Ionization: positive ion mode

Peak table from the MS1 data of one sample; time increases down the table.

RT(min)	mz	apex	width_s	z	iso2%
3.97	235.983	1.5e5	23	-	-
3.97	120.078	9.0e4	13	-	-
3.97	180.115	8.8e4	9	-	-
3.97	181.014	7.4e4	88	-	-
4.00	239.211	5.5e5	20	1	-
4.00	285.217	1.5e5	16	-	-
4.00	258.206	1.1e5	27	-	-
4.00	228.196	9.1e4	82	-	-
4.03	88.078	6.2e5	9	-	-
4.03	88.080	4.1e5	11	-	-
4.03	88.081	1.4e5	9	-	-
4.03	130.123	1.1e5	20	-	-
4.03	201.052	5.6e4	9	-	-
4.06	89.073	4.7e5	9	-	-
4.06	70.066	3.4e5	9	-	-
4.06	74.097	3.0e5	83	-	-
4.06	263.168	2.5e5	38	-	-
4.06	139.098	1.7e5	14	-	-
4.09	142.069	1.8e5	33	-	-
4.09	200.237	1.4e5	18	-	-
4.09	136.087	1.3e5	29	-	-
4.12	462.190	5.2e5	38	-	-
4.12	296.161	3.8e5	27	-	-
4.12	224.114	3.4e5	7	-	-
4.12	226.107	1.1e5	14	-	-
4.14	129.077	3.1e5	33	-	-
4.14	204.089	2.4e5	14	-	-
4.14	169.097	1.6e5	13	-	-
4.18	85.028	7.0e5	15	-	-
4.18	228.098	3.8e5	16	-	-
4.18	84.285	2.9e5	10	-	-
4.18	194.121	2.6e5	14	-	-
4.18	211.180	2.2e5	18	-	-
4.18	215.102	1.6e5	9	-	-
4.18	162.112	1.5e5	14	-	-
4.18	200.121	1.4e5	25	-	-
4.18	280.156	1.0e5	12	-	-
4.20	268.140	7.4e5	15	-	-
4.20	244.111	7.3e5	33	-	-
4.20	203.103	5.4e5	18	-	-
